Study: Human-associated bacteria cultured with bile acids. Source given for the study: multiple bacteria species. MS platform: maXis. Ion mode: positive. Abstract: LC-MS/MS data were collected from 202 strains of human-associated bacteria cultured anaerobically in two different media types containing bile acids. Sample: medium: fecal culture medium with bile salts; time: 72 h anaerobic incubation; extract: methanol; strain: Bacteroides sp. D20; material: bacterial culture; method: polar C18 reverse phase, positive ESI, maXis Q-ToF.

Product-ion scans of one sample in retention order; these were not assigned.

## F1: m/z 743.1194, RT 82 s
105.0717 (14)
106.0765 (5)
122.0970 (19)
133.0602 (3)
227.9888 (3)
286.1401 (3)
314.3320 (3)
369.0985 (3)
372.1115 (3)
386.2168 (3)
396.1930 (3)
429.2138 (3)
442.0866 (3)
499.1983 (3)
510.2237 (3)
539.9992 (5)
608.2644 (3)
622.0283 (100)
623.0326 (16)
624.0044 (4)
645.3010 (3)
722.9468 (5)

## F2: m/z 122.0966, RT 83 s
77.0377 (28)
78.9837 (4)
79.0174 (3)
79.0541 (24)
81.0331 (5)
91.0565 (3)
95.0487 (10)
103.0547 (50)
104.0574 (4)
105.0466 (8)
105.0702 (100)
106.0498 (3)
106.0744 (3)
106.9200 (3)
107.0756 (3)
117.0571 (2)

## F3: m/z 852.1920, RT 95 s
86.0968 (28)
136.0620 (4)
229.1569 (37)
230.1571 (4)
231.1715 (100)
232.1691 (12)
233.1792 (6)
332.1707 (4)
462.1589 (3)
477.0681 (3)
525.5745 (3)
529.2104 (3)
530.1257 (4)
535.0010 (4)
554.3060 (3)
622.0295 (31)
623.0313 (3)
644.0085 (6)
672.1458 (4)
678.8917 (5)
690.4778 (4)
690.5792 (4)

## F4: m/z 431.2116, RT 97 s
86.0589 (46)
104.0737 (10)
120.0794 (11)
128.0335 (15)
130.0472 (14)
143.0804 (30)
144.0836 (20)
148.0560 (17)
159.0803 (28)
171.0750 (71)
172.0788 (25)
173.0591 (11)
178.0643 (11)
210.1181 (14)
234.1145 (40)
252.1215 (11)
262.1060 (27)
280.1169 (74)
300.1157 (12)
318.1281 (100)
319.1306 (11)
431.2131 (21)

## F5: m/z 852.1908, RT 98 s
86.0961 (23)
118.0882 (3)
132.1002 (3)
203.1776 (2)
213.1667 (4)
229.1545 (100)
230.1603 (20)
231.1720 (35)
232.1838 (2)
267.1383 (3)
279.1298 (2)
301.1152 (4)
359.0936 (2)
480.8841 (2)
505.3705 (2)
512.1973 (2)
611.6595 (2)
622.0253 (24)
623.0372 (2)
630.2646 (2)
644.0150 (3)
645.9405 (2)

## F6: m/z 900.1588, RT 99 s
116.0705 (31)
117.0781 (1)
121.0653 (1)
132.0670 (10)
136.0757 (17)
137.0807 (2)
138.0846 (1)
147.0445 (2)
234.1207 (1)
262.1026 (4)
263.1078 (2)
279.0128 (1)
279.1351 (100)
280.1391 (10)
281.1399 (2)
301.1154 (1)
310.1277 (1)
528.1865 (1)
589.3885 (1)
640.0664 (1)
848.3820 (1)
885.1340 (1)

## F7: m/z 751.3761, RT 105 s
112.0480 (9)
120.0776 (9)
123.0540 (9)
168.0654 (8)
219.9180 (9)
244.1637 (9)
279.1386 (27)
287.1104 (10)
289.9594 (8)
302.1889 (14)
325.1513 (14)
364.2190 (9)
380.1700 (9)
443.2591 (9)
444.1736 (9)
469.2791 (11)
494.1035 (9)
622.0225 (12)
705.9916 (10)
714.6378 (9)
733.2296 (11)
751.3785 (100)

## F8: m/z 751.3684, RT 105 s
244.1672 (20)
279.1377 (22)
283.1062 (17)
284.1082 (18)
285.1526 (11)
301.1810 (14)
342.1109 (10)
374.1029 (11)
381.0612 (11)
427.1219 (12)
447.0144 (11)
450.4887 (12)
462.5194 (14)
469.2776 (18)
510.1375 (14)
526.3101 (22)
553.0888 (15)
576.9166 (10)
670.0999 (18)
748.6691 (11)
749.6943 (12)
751.3693 (100)

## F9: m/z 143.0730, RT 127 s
80.0487 (2)
82.0323 (5)
82.9330 (3)
83.9297 (3)
91.0550 (45)
95.0511 (3)
101.9395 (3)
103.0515 (7)
106.0419 (5)
115.0536 (100)
116.0600 (25)
117.0583 (38)
118.0673 (24)
120.9803 (4)
126.0495 (6)
127.0563 (13)
128.0516 (16)
129.0572 (4)
131.0533 (4)
140.0506 (7)
141.0564 (13)
143.0733 (99)

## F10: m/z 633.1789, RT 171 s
86.0952 (2)
129.0517 (2)
153.0184 (2)
303.0865 (6)
305.0928 (1)
323.1068 (1)
325.0731 (5)
326.0605 (1)
331.0992 (16)
332.1036 (1)
337.0634 (1)
342.0334 (1)
359.0482 (2)
377.0594 (2)
413.0547 (2)
467.1190 (1)
483.1080 (8)
484.1340 (2)
487.1212 (1)
488.1227 (1)
622.0292 (2)
633.1785 (100)

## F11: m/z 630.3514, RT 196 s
110.0709 (14)
131.1165 (17)
187.1009 (13)
188.1484 (12)
228.1747 (12)
229.1560 (100)
251.1540 (12)
255.0575 (14)
256.0083 (12)
257.0920 (14)
321.2283 (13)
327.0068 (12)
362.2161 (15)
385.0428 (13)
417.2178 (14)
421.0289 (13)
426.4382 (13)
531.2228 (13)
533.2754 (16)
557.2060 (13)
570.9330 (14)
587.2884 (13)

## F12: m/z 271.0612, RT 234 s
136.9289 (5)
153.0159 (10)
162.1294 (6)
164.0350 (13)
167.0734 (6)
169.1678 (5)
170.9183 (7)
179.1256 (7)
183.0302 (8)
186.2280 (5)
195.9572 (8)
213.1112 (5)
214.9928 (6)
223.0898 (5)
224.9880 (7)
227.7393 (5)
228.2245 (7)
229.0007 (6)
254.1848 (5)
255.2075 (6)
262.9441 (9)
271.0597 (100)

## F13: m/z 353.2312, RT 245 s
84.0810 (10)
100.0811 (10)
141.0051 (9)
149.9486 (13)
150.8947 (10)
159.1223 (11)
169.9270 (9)
175.9663 (10)
191.0223 (9)
196.9009 (12)
199.0791 (14)
229.9279 (10)
235.1327 (10)
240.9100 (9)
244.9227 (11)
246.9934 (13)
258.8839 (10)
266.9451 (9)
301.0459 (10)
336.2031 (10)
344.9843 (9)
353.2292 (100)

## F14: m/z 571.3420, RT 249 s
131.0844 (13)
226.1638 (10)
227.1415 (10)
237.0886 (12)
245.1560 (15)
246.1561 (10)
271.1505 (11)
298.0019 (12)
309.2676 (11)
319.2420 (15)
337.2515 (15)
339.0859 (11)
355.2285 (10)
355.2645 (100)
356.2641 (29)
373.2761 (14)
374.2795 (16)
403.8021 (14)
426.7661 (10)
432.9850 (11)
440.9817 (11)
506.7092 (12)

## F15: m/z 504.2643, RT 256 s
98.9732 (3)
185.0133 (3)
194.0011 (3)
239.8490 (2)
307.0525 (2)
319.0095 (3)
319.2496 (3)
341.0187 (3)
344.1352 (3)
356.8810 (3)
367.8472 (3)
371.1545 (3)
397.9154 (4)
410.2401 (3)
425.0488 (3)
427.8343 (3)
430.2448 (3)
468.2346 (3)
486.2570 (14)
487.2624 (4)
488.2556 (5)
504.2630 (100)

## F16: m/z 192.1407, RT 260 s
84.9617 (13)
85.0103 (7)
86.9864 (9)
97.0000 (8)
97.9866 (8)
100.9449 (8)
107.0496 (53)
107.0911 (12)
116.9294 (5)
133.0729 (7)
135.0445 (100)
136.0488 (6)
137.0938 (10)
139.0313 (13)
149.0621 (8)
152.0566 (7)
152.9492 (8)
168.9254 (8)
170.9120 (7)
173.0472 (6)

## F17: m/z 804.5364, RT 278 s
110.0610 (10)
164.9353 (7)
175.0307 (6)
233.0922 (9)
328.4049 (7)
429.9000 (8)
439.9110 (9)
453.0199 (7)
455.0011 (7)
460.7432 (7)
480.7483 (6)
540.0096 (6)
569.8897 (7)
622.0157 (10)
636.8904 (7)
647.8824 (7)
663.3149 (7)
680.9885 (7)
717.3574 (7)
743.0025 (8)
802.4715 (6)
804.5380 (100)

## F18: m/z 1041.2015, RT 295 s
355.2653 (58)
356.2703 (7)
373.2738 (76)
374.2777 (18)
391.2921 (5)
614.4020 (5)
623.4034 (20)
623.9072 (17)
624.4096 (9)
632.4104 (100)
632.9142 (94)
633.4143 (38)
633.9123 (13)
634.4094 (7)
799.5747 (6)
817.5872 (31)
818.5831 (14)
836.5483 (8)
837.0590 (10)
855.5295 (73)
856.5295 (40)
857.5332 (13)

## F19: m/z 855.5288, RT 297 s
338.2331 (5)
355.2605 (6)
356.2624 (9)
431.2774 (13)
447.2436 (25)
448.2446 (13)
449.2574 (7)
451.2445 (4)
456.2086 (4)
465.2511 (67)
466.2528 (9)
467.2556 (12)
483.2549 (6)
484.2746 (6)
642.3539 (4)
649.6011 (4)
651.8864 (7)
669.8342 (4)
710.3384 (4)
749.6356 (4)
807.3908 (4)
855.5248 (100)

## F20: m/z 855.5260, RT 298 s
83.0835 (3)
86.0987 (4)
102.0605 (4)
373.2773 (7)
423.7453 (4)
431.2733 (5)
432.2743 (6)
447.2451 (45)
448.2462 (9)
449.2587 (3)
456.7485 (4)
465.2553 (48)
466.2565 (12)
467.2542 (4)
483.2614 (12)
486.2191 (4)
607.8531 (4)
622.1074 (4)
633.3646 (4)
651.8906 (4)
726.3660 (4)
855.5287 (100)

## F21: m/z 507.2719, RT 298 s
157.1056 (7)
161.1351 (7)
181.0307 (7)
203.0423 (9)
214.1790 (10)
227.1764 (7)
355.2618 (100)
356.2664 (25)
373.2700 (12)
407.1666 (11)
408.1709 (7)
409.1872 (18)
427.1953 (15)
429.2265 (19)
431.2734 (9)
435.2146 (8)
445.2047 (11)
447.1931 (12)
447.2426 (22)
457.2538 (7)
463.2144 (7)
465.2526 (29)

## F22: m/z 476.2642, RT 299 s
119.0858 (6)
227.1408 (10)
259.1695 (7)
273.1863 (6)
274.1900 (6)
294.0337 (7)
300.1217 (9)
317.8849 (10)
319.2378 (7)
348.1581 (7)
354.2692 (7)
355.2632 (100)
356.2726 (34)
410.1883 (7)
420.1405 (8)
429.2448 (7)
447.2384 (66)
448.2442 (18)
456.7678 (7)
465.2502 (67)
466.2522 (30)
467.2623 (9)

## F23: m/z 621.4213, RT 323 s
269.9380 (5)
287.9506 (5)
289.9458 (6)
290.9288 (6)
311.9466 (5)
329.9606 (6)
331.9542 (11)
333.9467 (5)
351.9609 (9)
353.9575 (5)
393.9709 (19)
413.9750 (14)
415.9729 (19)
455.9872 (25)
457.9803 (6)
475.9930 (24)
477.9886 (40)
478.9912 (5)
540.0064 (100)
541.0082 (12)
558.0181 (35)
559.0165 (7)

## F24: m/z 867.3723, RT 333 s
90.9989 (3)
118.9439 (4)
138.9257 (4)
152.9380 (4)
183.1537 (5)
264.9049 (3)
274.8230 (4)
359.2609 (3)
361.1743 (5)
400.7864 (3)
421.0463 (3)
437.2039 (7)
453.1665 (100)
454.1714 (26)
454.8376 (3)
455.1728 (19)
540.8735 (4)
612.9856 (4)
625.2987 (3)
639.2942 (4)
747.0568 (4)
824.6852 (3)

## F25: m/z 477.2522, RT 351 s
80.9462 (14)
95.0875 (8)
201.1657 (9)
209.0574 (8)
214.9229 (8)
248.0470 (9)
261.1601 (7)
300.0584 (8)
325.7982 (8)
357.2067 (8)
372.7666 (8)
399.2195 (9)
407.1899 (10)
413.2284 (13)
421.2413 (8)
431.2551 (25)
433.2565 (8)
433.2935 (8)
437.2057 (9)
449.2554 (100)
450.2652 (44)
467.2666 (9)

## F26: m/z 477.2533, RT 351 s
197.9171 (10)
211.1410 (11)
224.9357 (11)
229.0086 (12)
246.1073 (10)
247.0128 (12)
291.0454 (10)
299.9807 (9)
327.1123 (12)
327.9878 (12)
329.2215 (11)
356.1435 (9)
413.2331 (18)
415.2816 (15)
431.1962 (10)
431.2542 (86)
432.2571 (17)
433.2372 (13)
449.2595 (100)
450.2538 (28)
454.8806 (12)
467.2621 (38)

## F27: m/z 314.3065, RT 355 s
81.0695 (12)
85.1006 (6)
95.0847 (19)
97.1002 (11)
99.0709 (7)
107.0877 (7)
109.1000 (14)
133.1020 (9)
157.1010 (7)
173.0961 (7)
230.2073 (7)
242.0809 (7)
254.2924 (8)
266.2849 (27)
268.3002 (61)
269.3044 (15)
278.2952 (10)
284.2946 (100)
285.2999 (29)
296.2965 (42)
297.3024 (9)
314.3101 (53)

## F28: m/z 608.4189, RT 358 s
149.1334 (2)
195.1403 (2)
247.1696 (2)
261.1838 (3)
321.2583 (2)
339.2703 (6)
357.2785 (100)
358.2834 (29)
359.2852 (4)
394.2604 (3)
403.2715 (2)
412.2757 (4)
412.7759 (3)
413.2315 (3)
421.2804 (4)
431.2474 (17)
432.2480 (5)
449.2584 (17)
450.2613 (7)
467.2682 (10)
468.2755 (3)
608.4175 (4)

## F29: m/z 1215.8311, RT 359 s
431.2582 (4)
432.2669 (1)
437.2616 (3)
627.3998 (2)
627.9032 (2)
821.5362 (1)
822.5246 (1)
823.5394 (100)
824.0334 (1)
824.5416 (52)
825.5439 (16)
826.5461 (3)
827.5368 (2)
829.5499 (4)
830.5510 (2)

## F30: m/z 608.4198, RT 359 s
135.1189 (4)
147.1183 (3)
181.1242 (5)
195.1362 (4)
243.2118 (4)
261.1841 (4)
321.2585 (4)
339.2686 (9)
357.2801 (100)
358.2839 (34)
394.2612 (4)
403.2755 (3)
404.2728 (3)
411.7761 (3)
412.2689 (5)
431.2451 (14)
432.2592 (3)
449.2570 (25)
450.2604 (6)
467.2735 (12)
468.2731 (6)
608.4218 (4)

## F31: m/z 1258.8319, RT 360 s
357.2776 (2)
471.2313 (1)
473.2410 (100)
474.2417 (30)
475.2392 (38)
476.2410 (9)
829.5525 (4)
830.5590 (3)
865.5320 (9)
866.5377 (5)
867.5245 (3)
868.5238 (2)

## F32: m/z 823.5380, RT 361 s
339.2613 (11)
357.2772 (19)
376.1977 (8)
415.2889 (16)
431.2652 (18)
432.2559 (13)
433.2528 (13)
437.2011 (21)
447.2441 (13)
449.2628 (54)
450.2531 (13)
451.2561 (11)
467.2658 (21)
468.2636 (16)
566.5574 (8)
600.8816 (9)
625.0615 (7)
627.3888 (14)
627.9166 (7)
628.2341 (8)
795.8131 (7)
823.5344 (100)

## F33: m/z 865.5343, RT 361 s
80.9486 (10)
142.9897 (6)
315.1876 (5)
337.2739 (6)
357.2761 (18)
431.2672 (6)
432.2523 (8)
437.2638 (28)
438.2657 (8)
457.2540 (8)
460.2847 (8)
467.2754 (10)
473.2377 (100)
474.2475 (54)
475.2356 (45)
476.1902 (8)
476.2470 (18)
476.7039 (6)
477.1587 (9)
478.2867 (9)
608.3820 (6)
823.5449 (11)

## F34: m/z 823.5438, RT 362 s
255.2098 (4)
394.2569 (3)
415.3110 (5)
429.2709 (4)
431.2522 (10)
431.2797 (8)
432.2587 (8)
437.2619 (4)
449.2628 (39)
450.2619 (11)
457.9595 (4)
467.2709 (26)
468.2775 (6)
485.2846 (5)
520.3261 (4)
551.2337 (5)
565.2308 (4)
572.3558 (4)
610.9025 (4)
627.3963 (9)
745.6474 (4)
823.5406 (100)

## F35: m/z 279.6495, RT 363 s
81.0691 (15)
91.0581 (29)
95.0873 (25)
99.9920 (23)
104.1090 (39)
121.1038 (15)
149.0055 (15)
149.0243 (16)
149.0644 (18)
156.8907 (20)
184.0719 (100)
184.1016 (15)
185.0834 (16)
189.1164 (17)
213.9339 (17)
216.1240 (15)
218.8705 (16)
225.1367 (18)
229.9812 (15)
239.1010 (19)
243.1397 (16)
259.1212 (16)

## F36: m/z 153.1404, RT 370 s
79.0535 (9)
90.9433 (6)
95.0613 (11)
96.0808 (21)
96.9372 (7)
127.0895 (8)
140.9539 (7)
153.1395 (100)

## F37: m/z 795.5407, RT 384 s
90.9765 (6)
199.0073 (7)
213.9413 (7)
262.9194 (8)
290.9190 (6)
299.9538 (6)
302.9782 (7)
306.0027 (6)
312.2751 (7)
351.1346 (6)
366.0296 (8)
393.0445 (8)
409.7108 (7)
478.9469 (8)
492.2401 (8)
538.5215 (16)
539.5238 (14)
626.2941 (8)
652.5952 (6)
710.1863 (7)
736.5833 (6)
795.5395 (100)

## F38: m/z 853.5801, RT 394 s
84.0874 (8)
104.1017 (8)
120.9870 (6)
153.0526 (8)
204.0831 (6)
209.0777 (14)
216.9256 (9)
239.9661 (6)
254.0466 (8)
324.8157 (8)
353.2093 (9)
415.3324 (9)
479.0928 (7)
537.2041 (8)
559.5126 (7)
575.5687 (9)
622.9690 (7)
670.6065 (6)
671.6036 (6)
793.7774 (7)
794.6121 (15)
853.5867 (100)

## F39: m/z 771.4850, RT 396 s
86.0972 (10)
117.0924 (13)
117.9564 (10)
162.9117 (10)
165.0774 (10)
184.0740 (100)
190.9012 (11)
195.0006 (9)
215.1786 (10)
249.1302 (9)
252.8693 (9)
264.2756 (13)
341.2754 (9)
345.2318 (9)
357.2793 (32)
433.1916 (9)
562.4254 (13)
588.5286 (10)
589.8458 (19)
614.4357 (10)
712.6210 (12)
771.4785 (42)

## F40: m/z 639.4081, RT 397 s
80.9510 (8)
90.9744 (7)
138.1007 (5)
149.0922 (8)
155.0691 (6)
184.0783 (10)
184.8901 (5)
193.1142 (4)
198.9657 (4)
254.9792 (5)
257.1904 (6)
263.0363 (5)
287.8337 (4)
295.2308 (5)
323.2497 (6)
375.2269 (6)
467.0612 (5)
513.3287 (5)
548.8872 (7)
573.4758 (5)
636.4645 (5)
639.4088 (100)

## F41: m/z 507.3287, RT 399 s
98.9847 (11)
114.9580 (10)
121.0271 (10)
127.0304 (11)
128.9552 (8)
155.0087 (9)
163.0748 (16)
184.8863 (15)
199.0946 (11)
216.9066 (8)
240.0897 (8)
251.1207 (9)
270.8553 (9)
289.0021 (10)
309.8328 (12)
314.8039 (10)
343.2354 (11)
379.1058 (10)
421.3482 (8)
422.2129 (8)
505.2876 (11)
507.3280 (100)

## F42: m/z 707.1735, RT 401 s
142.9441 (9)
153.0314 (12)
184.0755 (89)
184.9793 (13)
210.9679 (11)
229.0488 (9)
229.1932 (12)
265.0672 (11)
287.0180 (10)
314.0126 (10)
317.2032 (18)
341.1991 (9)
343.2204 (18)
361.0083 (12)
415.1793 (10)
497.8016 (11)
527.1827 (10)
536.9656 (12)
610.0855 (14)
623.9975 (15)
635.4021 (9)
707.1633 (100)

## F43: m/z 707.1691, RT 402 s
83.0597 (4)
116.9921 (3)
127.0041 (3)
147.1159 (3)
162.9981 (4)
184.0753 (11)
224.0686 (4)
226.9533 (4)
252.0967 (5)
281.0591 (5)
321.3071 (4)
322.3089 (4)
325.0392 (3)
361.0227 (3)
375.2565 (3)
469.0912 (3)
505.2513 (4)
523.4746 (4)
568.5467 (4)
631.6090 (3)
675.3694 (4)
707.1691 (100)

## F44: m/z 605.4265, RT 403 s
109.1023 (7)
163.0750 (6)
184.0724 (7)
186.9173 (6)
205.0466 (7)
220.9732 (7)
245.9564 (8)
250.8742 (8)
267.1857 (7)
282.2745 (7)
285.0378 (6)
310.1189 (7)
344.7631 (6)
360.2896 (6)
467.3696 (7)
468.3839 (8)
519.3699 (6)
522.3154 (6)
561.1550 (6)
603.1443 (6)
603.3463 (10)
605.4223 (100)

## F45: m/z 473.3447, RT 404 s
105.0699 (3)
113.0580 (4)
130.0672 (4)
141.9964 (4)
165.9056 (4)
166.9475 (7)
208.9080 (4)
213.0087 (4)
231.0806 (4)
288.1647 (4)
314.7472 (5)
324.3199 (4)
360.2562 (4)
374.1780 (4)
424.3146 (4)
437.2623 (4)
453.3542 (6)
454.3535 (8)
470.3873 (4)
471.2202 (4)
471.2744 (4)
473.3439 (100)

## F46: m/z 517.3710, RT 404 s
80.9517 (7)
86.0980 (6)
95.0867 (7)
119.9873 (6)
183.9162 (5)
184.0760 (13)
185.8891 (7)
199.0371 (5)
243.8438 (6)
282.8315 (5)
301.0857 (5)
307.2777 (6)
315.1915 (6)
317.1147 (7)
335.1432 (7)
344.2173 (6)
349.1256 (7)
349.1830 (7)
381.2916 (5)
458.9439 (6)
515.4116 (6)
517.3725 (100)

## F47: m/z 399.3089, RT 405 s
82.9462 (6)
111.0809 (7)
113.1045 (6)
115.9650 (6)
125.9950 (7)
133.9696 (8)
137.0601 (7)
159.1156 (6)
181.0524 (6)
181.1085 (7)
184.8880 (7)
197.1431 (7)
206.9169 (7)
208.9784 (9)
213.0589 (8)
213.1313 (9)
315.1540 (11)
316.9926 (6)
372.2014 (6)
396.1665 (6)
397.2935 (6)
399.3081 (100)

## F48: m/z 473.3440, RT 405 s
97.0650 (10)
104.1071 (8)
147.0151 (13)
158.9628 (7)
159.1161 (10)
160.9165 (9)
205.0482 (7)
207.0638 (12)
225.0945 (10)
227.2141 (8)
228.2111 (12)
283.2957 (8)
288.8621 (9)
298.1300 (11)
385.1976 (9)
407.1974 (9)
409.1576 (11)
421.2800 (10)
424.1873 (7)
453.3587 (9)
471.3539 (10)
473.3456 (100)

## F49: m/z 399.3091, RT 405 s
80.9521 (12)
81.0686 (10)
111.1156 (10)
115.9636 (15)
117.9598 (16)
151.1140 (9)
161.0787 (10)
182.0496 (9)
209.0582 (9)
223.0865 (12)
250.2262 (10)
250.2633 (10)
269.9325 (9)
271.9356 (9)
273.0878 (9)
288.1276 (17)
311.2998 (16)
315.1610 (8)
331.9546 (9)
354.2465 (9)
390.2044 (9)
399.3073 (100)

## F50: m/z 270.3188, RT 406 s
83.0861 (4)
102.1261 (6)
103.1292 (4)
107.0848 (4)
114.1239 (4)
142.9784 (4)
153.1228 (4)
184.2094 (5)
186.2232 (31)
187.2261 (6)
187.9392 (4)
188.2356 (2)
207.0365 (4)
218.8732 (5)
227.1339 (3)
230.2442 (8)
245.0910 (5)
270.3163 (100)

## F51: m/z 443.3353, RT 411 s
91.0557 (25)
114.9700 (8)
119.0902 (9)
157.0436 (9)
177.0819 (9)
181.1575 (8)
184.0723 (8)
184.8862 (8)
185.8888 (8)
210.0336 (8)
213.0298 (10)
226.9467 (10)
232.9045 (10)
269.0106 (11)
310.1235 (10)
344.1240 (15)
345.1304 (8)
367.3871 (8)
376.1110 (9)
389.2113 (8)
396.3708 (8)
443.3335 (100)

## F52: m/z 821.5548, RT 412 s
85.0646 (3)
86.0960 (6)
104.1089 (5)
124.9993 (6)
145.0869 (3)
158.9676 (2)
184.0742 (100)
186.0794 (4)
223.1700 (2)
299.2634 (3)
355.8970 (2)
401.3007 (3)
431.2739 (3)
459.3279 (2)
518.2698 (3)
553.1935 (2)
566.5519 (3)
574.5005 (2)
577.8288 (2)
582.9443 (3)
818.7427 (2)
821.5478 (43)

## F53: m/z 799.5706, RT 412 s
86.0960 (3)
184.0745 (60)
199.1513 (4)
226.9597 (3)
245.1503 (3)
247.1700 (6)
304.9395 (2)
312.2906 (3)
335.2373 (3)
337.2574 (4)
353.2487 (7)
355.2640 (100)
356.2654 (43)
357.2737 (7)
373.2814 (10)
374.2762 (3)
538.5137 (6)
709.5180 (3)
727.5313 (5)
728.5386 (3)
745.5308 (4)
746.5485 (4)

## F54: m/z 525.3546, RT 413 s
78.9838 (6)
86.0955 (6)
90.9751 (7)
104.1062 (7)
137.0571 (8)
140.0706 (8)
184.0665 (11)
184.8869 (10)
197.0968 (7)
225.0740 (7)
252.8822 (6)
333.2777 (7)
349.2363 (7)
360.2296 (7)
371.8112 (8)
379.7961 (8)
430.1441 (7)
449.2213 (10)
457.3037 (7)
463.2701 (6)
522.6024 (15)
525.3499 (100)

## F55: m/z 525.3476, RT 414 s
88.0365 (9)
163.1496 (10)
183.8533 (9)
184.0753 (13)
193.0934 (12)
223.1702 (12)
235.1275 (11)
246.9620 (9)
252.8756 (22)
257.0813 (10)
269.0380 (10)
283.2614 (32)
315.2679 (9)
327.9523 (10)
333.2782 (9)
426.1668 (10)
462.3068 (9)
463.3540 (9)
522.5956 (19)
523.2640 (11)
523.8379 (11)
525.3510 (100)

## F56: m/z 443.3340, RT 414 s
81.9339 (9)
90.9743 (7)
109.0633 (6)
139.0369 (6)
143.9962 (5)
158.9626 (14)
160.9728 (10)
173.1345 (7)
184.0717 (7)
184.8901 (9)
215.1791 (7)
300.0709 (6)
325.2477 (6)
327.0635 (5)
341.2845 (6)
360.0688 (6)
376.2055 (5)
382.3273 (13)
387.2036 (5)
396.3772 (8)
427.2607 (5)
443.3313 (100)

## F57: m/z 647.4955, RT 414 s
90.9753 (6)
124.9723 (7)
156.9581 (6)
158.9657 (7)
184.0716 (9)
220.8454 (6)
252.2718 (6)
266.1699 (6)
267.1685 (6)
311.2958 (9)
319.9705 (8)
335.1937 (33)
337.2013 (6)
382.3362 (14)
423.1875 (8)
452.9199 (6)
604.1827 (7)
604.9715 (6)
605.2888 (6)
614.6550 (6)
645.6154 (7)
647.4988 (100)

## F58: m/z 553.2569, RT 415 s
83.0590 (3)
89.0582 (3)
104.1049 (3)
137.0550 (3)
158.9666 (5)
209.0720 (3)
241.1131 (3)
279.1126 (3)
300.0699 (3)
305.2423 (3)
319.9030 (3)
349.1935 (3)
367.1540 (3)
371.2256 (3)
415.0732 (4)
419.1800 (8)
478.2462 (3)
515.3975 (3)
516.7951 (3)
550.6326 (17)
551.6337 (6)
553.2553 (100)

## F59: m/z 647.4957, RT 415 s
115.0931 (10)
140.9654 (19)
156.9766 (12)
184.8889 (14)
186.0761 (10)
264.2695 (24)
266.1747 (21)
299.1912 (10)
335.1956 (69)
382.3308 (44)
383.3358 (10)
395.2737 (18)
413.1943 (14)
475.3292 (10)
480.2857 (16)
533.4033 (10)
545.3612 (15)
549.3688 (10)
576.2696 (10)
612.9800 (12)
632.4183 (10)
647.4911 (100)

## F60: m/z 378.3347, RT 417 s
105.0743 (10)
116.9723 (20)
121.0668 (49)
124.0875 (11)
124.9483 (11)
128.9535 (10)
150.1407 (11)
167.0758 (13)
168.9930 (21)
199.0813 (12)
205.1570 (11)
221.1253 (12)
223.1313 (11)
225.0415 (10)
239.0680 (16)
246.1145 (9)
277.1738 (9)
293.0850 (9)
320.1230 (10)
330.1709 (10)
333.3008 (12)
378.3359 (100)

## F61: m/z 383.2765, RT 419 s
109.1031 (8)
117.9720 (5)
157.0144 (8)
173.0110 (7)
175.0032 (6)
180.9545 (5)
197.0724 (5)
213.1664 (10)
238.0708 (7)
248.0357 (6)
302.1043 (6)
309.1519 (7)
315.1017 (8)
327.1356 (5)
341.2110 (9)
344.8516 (4)
365.2527 (8)
365.3133 (9)
366.3293 (7)
381.2502 (6)
383.2793 (100)

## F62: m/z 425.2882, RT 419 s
90.9761 (24)
115.0065 (32)
121.0298 (40)
121.1029 (24)
135.0271 (56)
137.0099 (25)
143.0320 (29)
151.0099 (34)
159.0246 (100)
160.0102 (30)
173.0541 (27)
179.9413 (38)
181.0237 (27)
184.8914 (26)
187.0191 (27)
201.0280 (25)
250.0593 (38)
295.0763 (24)
315.1216 (24)
316.1270 (27)
343.2557 (26)
354.3339 (24)

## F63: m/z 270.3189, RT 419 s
113.9869 (1)
114.1251 (2)
136.0829 (1)
147.9574 (2)
158.1572 (2)
159.1942 (2)
166.8320 (2)
173.0134 (1)
186.2220 (24)
187.2282 (1)
188.1460 (2)
197.0914 (2)
218.8843 (2)
224.0057 (1)
231.0512 (2)
254.2648 (2)
255.1512 (2)
257.1783 (2)
258.1972 (2)
259.1636 (2)
270.3163 (100)
